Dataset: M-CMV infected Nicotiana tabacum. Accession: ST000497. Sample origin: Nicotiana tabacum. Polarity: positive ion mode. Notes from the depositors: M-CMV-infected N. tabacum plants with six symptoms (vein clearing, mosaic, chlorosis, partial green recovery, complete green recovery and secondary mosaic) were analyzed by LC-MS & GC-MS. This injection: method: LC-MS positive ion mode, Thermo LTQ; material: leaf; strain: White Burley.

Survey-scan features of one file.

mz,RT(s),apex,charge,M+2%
454.3,241,1.5e4,-,-
839.5,241,3.8e4,-,-
840.2,241,3.6e4,1,-
226.3,241,3.1e4,-,-
431.1,241,1.8e4,-,-
338.2,241,1.7e4,-,-
282.2,242,3.4e4,-,-
346.3,242,3.0e4,-,-
308.1,242,7.1e4,-,-
225.2,242,6.6e4,-,-
224.1,242,5.2e4,-,-
247.1,242,3.3e4,-,-
313.2,242,2.5e4,-,-
449.3,242,2.4e4,-,-
248.1,242,1.7e4,-,-
468.4,242,1.6e4,-,-
490.4,242,1.3e4,-,-
475.9,243,5.2e4,1,-
459.2,243,4.4e4,-,-
246.1,243,3.9e4,-,-
481.4,243,3.6e4,-,-
147.1,243,3.0e4,-,-
526.4,243,1.9e4,-,-
416.1,244,2.6e4,1,-
293.3,244,2.3e4,-,-
523.4,244,1.8e4,-,-
621.5,244,1.8e4,1,-
844.9,244,1.8e4,-,-
319.3,244,1.7e4,-,-
880.4,244,1.6e4,-,-
822.5,244,6.0e4,-,-
292.3,244,5.3e4,-,-
192.1,244,3.8e4,-,-
466.4,244,3.3e4,-,-
133.0,244,2.7e4,-,-
101.0,244,2.3e4,-,-
334.3,244,2.2e4,-,-
482.4,244,2.1e4,-,-
440.8,244,1.9e4,-,-
373.4,244,1.7e4,-,-
318.3,244,1.7e4,-,-
214.1,244,1.4e4,-,-
308.1,245,5.0e4,-,-
307.5,245,2.0e4,-,-
340.3,245,1.6e4,-,-
108.0,245,1.4e4,-,-
335.3,245,1.4e4,-,-
392.2,245,2.8e4,-,-
397.5,245,1.7e4,-,-
235.2,247,3.1e4,-,-
800.2,247,1.4e4,-,-
244.1,247,7.8e4,1,-
843.4,247,6.9e4,1,-
837.3,247,6.6e4,-,-
242.1,247,3.1e4,-,-
249.1,247,2.6e4,-,-
268.2,247,2.6e4,-,-
524.5,247,1.8e4,-,-
243.2,247,1.7e4,-,-
536.2,247,1.6e4,-,-
859.7,247,1.5e4,-,-
837.0,247,3.2e4,-,-
298.3,248,4.4e4,-,-
231.2,248,1.6e4,-,-
499.4,248,1.5e4,-,-
208.1,248,2.4e4,-,-
473.4,248,2.0e4,-,-
315.2,248,1.8e4,-,-
492.4,248,1.7e4,-,-
482.5,249,2.6e4,-,-
351.5,249,1.3e4,-,-
233.1,249,2.5e4,-,-
364.3,249,1.7e4,-,-
363.2,249,1.4e4,-,-
251.2,250,2.9e4,-,-
520.2,250,2.8e4,-,-
519.3,250,2.1e4,-,-
394.5,250,1.9e4,-,-
821.9,250,1.9e4,-,-
525.5,250,1.7e4,-,-
299.2,251,4.8e4,-,-
752.0,251,3.1e4,-,-
499.9,251,3.0e4,-,-
531.2,251,2.7e4,-,-
389.3,251,2.2e4,-,-
291.2,251,2.0e4,-,-
521.0,251,1.7e4,-,-
542.2,251,1.3e4,-,-
216.1,251,3.9e4,-,-
241.2,251,3.4e4,-,-
277.1,251,2.8e4,-,-
757.5,251,1.8e4,1,-
483.1,251,6.1e4,1,17
353.3,251,4.2e4,-,-
505.4,251,3.0e4,1,25
611.3,251,1.4e4,-,-
805.4,252,3.8e4,-,-
593.2,252,3.7e4,1,-
300.3,252,2.7e4,-,-
772.6,252,2.2e4,-,-
363.3,252,1.9e4,-,-
838.3,252,1.5e4,1,-
371.3,252,1.4e4,-,-
402.2,253,3.8e4,-,-
347.2,253,2.9e4,-,-
302.2,253,2.2e4,-,-
368.3,253,2.0e4,-,-
537.5,253,1.8e4,-,-
285.1,253,1.5e4,-,-
412.4,253,5.2e4,1,-
407.3,253,4.7e4,1,-
346.3,253,3.8e4,-,-
406.5,253,2.8e4,-,-
226.2,253,2.6e4,-,-
240.1,253,1.9e4,-,-
215.1,253,1.8e4,-,-
92.3,254,3.2e4,-,-
218.2,254,3.1e4,-,-
357.0,254,3.1e4,-,-
405.6,254,3.1e4,-,-
405.1,254,2.4e4,-,-
356.2,254,2.3e4,-,-
254.2,254,2.0e4,-,-
536.4,254,1.8e4,-,-
282.2,254,1.6e4,-,-
250.1,254,7.7e4,1,9
194.2,254,3.7e4,-,-
255.2,254,2.9e4,-,-
523.4,254,2.3e4,1,-
410.4,254,1.6e4,-,-
380.4,254,1.4e4,-,-
275.3,254,1.4e4,-,-
522.4,254,2.8e4,-,-
276.2,254,2.5e4,-,-
389.3,254,2.4e4,-,-
390.3,254,2.4e4,-,-
744.3,254,1.7e4,-,-
317.2,254,1.4e4,-,-
91.0,255,5.1e4,-,-
274.1,255,3.4e4,-,-
331.3,255,2.3e4,-,-
257.1,255,1.7e4,-,-
859.6,255,1.6e4,-,-
266.2,255,1.4e4,-,-
745.3,255,1.4e4,-,-
259.2,255,1.3e4,-,-
295.9,255,4.9e4,-,-
446.5,255,3.8e4,-,-
85.0,255,3.0e4,-,-
367.4,255,2.6e4,-,-
291.2,255,2.1e4,-,-
432.5,255,2.0e4,-,-
449.8,255,1.5e4,-,-
549.3,256,5.2e4,-,-
238.2,256,4.9e4,-,-
446.3,256,4.8e4,1,-
362.2,256,4.2e4,-,-
550.3,256,3.2e4,1,-
554.4,256,2.4e4,1,-
260.2,256,2.1e4,-,-
303.4,256,2.0e4,-,-
489.5,256,1.8e4,-,-
484.3,256,1.8e4,-,-
155.1,256,1.6e4,-,-
375.3,256,1.6e4,-,-
308.2,256,1.5e4,-,-
483.4,256,1.4e4,-,-
406.0,256,1.6e4,-,-
237.2,257,2.8e4,-,-
346.3,257,1.9e4,-,-
955.6,257,2.7e4,1,-
268.0,257,7.9e4,1,-
954.7,257,2.7e4,-,-
299.3,257,2.0e4,-,-
433.4,257,2.0e4,-,-
298.3,257,1.9e4,-,-
273.2,257,1.9e4,-,-
315.2,258,3.4e4,-,-
807.5,258,2.7e4,1,-
481.5,258,1.8e4,-,-
316.2,258,1.6e4,-,-
294.4,258,1.5e4,-,-
749.6,258,1.4e4,-,-
367.1,258,1.5e4,-,-
365.5,259,1.6e4,-,-
388.3,259,2.3e4,-,-
283.2,259,2.2e4,-,-
265.2,259,2.1e4,-,-
405.3,260,3.7e4,-,-
226.1,260,2.8e4,-,-
179.2,260,2.5e4,-,-
372.3,260,2.3e4,-,-
520.0,260,2.2e4,-,-
300.3,260,3.0e4,-,-
390.3,260,2.4e4,-,-
376.2,260,1.7e4,-,-
859.5,260,1.4e4,-,-
344.3,260,6.9e4,1,-
493.3,260,6.6e4,1,-
286.3,260,3.8e4,-,-
381.3,260,3.2e4,-,-
742.3,260,1.8e4,1,-
404.3,260,1.6e4,-,-
500.1,260,1.4e4,-,-
358.4,261,2.7e4,-,-
285.2,261,1.6e4,-,-
382.4,261,1.5e4,-,-
582.4,261,1.4e4,-,-
330.3,261,3.9e4,-,-
94.1,261,3.8e4,-,-
331.3,261,3.8e4,1,-
334.4,261,3.3e4,-,-
353.1,261,2.1e4,-,-
384.2,261,1.6e4,-,-
442.4,261,1.6e4,-,-
357.3,262,5.7e4,-,-
352.2,262,3.9e4,-,-
351.6,262,2.2e4,-,-
335.4,262,1.8e4,-,-
459.3,262,1.5e4,-,-
378.3,262,1.3e4,-,-
211.2,262,4.8e4,-,-
377.3,262,3.2e4,-,-
420.4,262,2.0e4,-,-
206.1,263,7.7e4,-,-
189.0,263,4.7e4,-,-
107.0,263,1.7e4,-,-
880.2,263,1.6e4,-,-
606.3,263,1.5e4,-,-
220.1,263,4.9e4,-,-
482.8,263,3.5e4,-,-
225.2,263,1.8e4,-,-
422.3,263,1.5e4,-,-
190.1,264,4.4e4,-,-
824.9,264,2.8e4,-,-
412.4,264,1.5e4,-,-
538.2,264,1.6e4,-,-
587.8,264,1.5e4,-,-
428.3,264,1.5e4,-,-
443.5,264,1.4e4,-,-
319.2,265,3.0e4,-,-
303.5,265,2.8e4,-,-
320.2,265,1.4e4,-,-
296.2,265,2.1e4,-,-
234.1,266,4.9e4,-,-
295.8,266,3.6e4,-,-
258.2,266,1.9e4,-,-
850.7,266,1.6e4,-,-
482.3,266,1.4e4,-,-
823.9,266,2.3e4,1,-
582.1,266,2.2e4,-,-
386.3,266,2.0e4,-,-
351.3,267,1.9e4,-,-
863.1,267,1.4e4,-,-
587.5,267,2.2e4,-,-
852.6,267,1.4e4,-,-
374.2,268,4.3e4,-,-
500.0,268,2.3e4,-,-
268.1,268,2.2e4,-,-
886.8,268,2.0e4,-,-
226.0,268,6.6e4,-,-
222.1,268,3.0e4,-,-
227.1,268,2.7e4,-,-
394.4,268,2.5e4,-,-
477.6,268,1.9e4,-,-
448.4,268,1.7e4,-,-
329.3,268,1.6e4,-,-
478.4,268,1.5e4,-,-
954.6,268,6.0e4,1,29
346.1,268,3.2e4,-,-
427.6,268,2.5e4,-,-
407.4,268,2.5e4,-,-
314.2,268,2.0e4,-,-
231.3,268,2.0e4,-,-
952.8,268,1.9e4,-,-
297.1,268,1.7e4,-,-
515.4,268,1.5e4,-,-
589.7,268,1.4e4,-,-
572.9,268,1.4e4,-,-
585.2,268,1.3e4,-,-
433.3,269,3.3e4,-,-
410.7,269,2.0e4,-,-
428.4,269,1.8e4,-,-
976.7,269,1.7e4,1,-
441.7,269,1.5e4,-,-
249.2,269,1.4e4,-,-
579.6,269,1.4e4,-,-
536.2,269,2.1e4,-,-
597.7,269,1.9e4,-,-
328.3,269,1.6e4,-,-
598.4,270,6.2e4,-,-
603.5,270,4.0e4,-,-
452.3,270,1.8e4,-,-
881.1,270,1.5e4,-,-
310.2,270,4.4e4,-,-
295.7,270,4.0e4,-,-
309.2,270,4.0e4,-,-
172.1,270,2.1e4,-,-
258.2,270,2.1e4,-,-
315.3,270,1.9e4,-,-
331.2,270,1.9e4,-,-
879.8,270,1.8e4,-,-
637.5,270,1.6e4,-,-
463.5,270,1.5e4,-,-
363.4,271,6.8e4,1,-
305.2,271,6.3e4,1,-
348.3,271,4.0e4,-,-
313.3,271,3.3e4,-,-
352.2,271,2.1e4,-,-
349.3,271,2.1e4,-,-
323.2,271,2.0e4,-,-
368.2,271,2.0e4,-,-
361.3,271,1.7e4,-,-
273.2,271,1.5e4,-,-
176.1,271,1.5e4,-,-
547.6,271,1.4e4,1,-
325.3,271,4.5e4,-,-
546.4,271,1.8e4,-,-
583.4,271,1.7e4,-,-
524.4,272,4.8e4,1,19
92.3,272,3.0e4,-,-
556.0,272,2.0e4,-,-
561.4,272,1.5e4,-,-
523.4,272,5.9e4,-,-
394.2,272,3.3e4,-,-
225.2,272,2.4e4,-,-
545.5,272,1.9e4,-,-
425.3,272,6.0e4,1,-
212.1,272,5.8e4,-,-
419.6,272,2.7e4,-,-
466.3,272,1.4e4,-,-
424.4,272,1.4e4,-,-
373.5,273,7.3e4,-,-
230.2,273,6.8e4,-,-
420.3,273,3.7e4,1,-
574.3,273,3.1e4,-,-
320.3,273,2.1e4,-,-
579.5,273,2.1e4,-,-
252.2,273,1.9e4,-,-
402.3,273,1.8e4,-,-
576.3,273,1.4e4,-,-
379.3,273,3.9e4,1,-
326.2,274,1.8e4,-,-
823.5,274,1.6e4,-,-
838.4,274,1.5e4,-,-
853.4,274,1.5e4,-,-
453.4,274,4.9e4,1,-
236.1,274,2.7e4,-,-
522.4,274,2.4e4,-,-
880.2,274,2.4e4,-,-
927.8,274,1.7e4,-,-
897.5,274,1.4e4,-,-
855.0,274,1.4e4,-,-
467.3,275,2.5e4,-,-
461.7,275,1.9e4,-,-
582.5,275,1.8e4,-,-
542.9,275,1.8e4,-,-
376.4,275,1.7e4,-,-
610.3,275,1.6e4,-,-
455.3,275,1.5e4,-,-
479.2,275,1.5e4,-,-
440.7,275,1.4e4,-,-
377.3,275,4.4e4,1,-
290.3,275,3.5e4,-,-
214.2,275,3.5e4,-,-
289.2,275,2.2e4,-,-
502.3,275,2.1e4,-,-
312.3,275,2.0e4,-,-
882.0,275,2.0e4,-,-
288.0,276,3.5e4,-,-
286.4,276,3.3e4,-,-
272.0,276,2.9e4,-,-
127.1,276,2.1e4,-,-
398.5,276,3.3e4,-,-
827.5,276,3.0e4,1,-
293.2,276,2.7e4,-,-
586.4,276,2.1e4,-,-
294.3,276,2.1e4,-,-
372.1,277,3.0e4,-,-
255.3,277,2.3e4,-,-
803.4,277,2.2e4,-,-
504.3,277,2.1e4,-,-
591.6,277,1.7e4,-,-
439.0,277,8.0e4,-,-
435.8,277,6.9e4,1,22
371.0,277,4.9e4,-,-
450.2,277,3.0e4,-,-
134.1,277,2.5e4,-,-
370.0,277,2.4e4,-,-
254.2,277,2.3e4,-,-
417.3,277,1.4e4,-,-
439.9,277,6.4e4,1,-
431.8,277,5.5e4,-,-
207.1,277,4.7e4,-,-
371.3,277,3.7e4,-,-
296.1,277,3.3e4,-,-
738.9,277,2.8e4,-,-
282.2,277,1.9e4,-,-
230.2,278,4.1e4,-,-
299.0,278,2.2e4,-,-
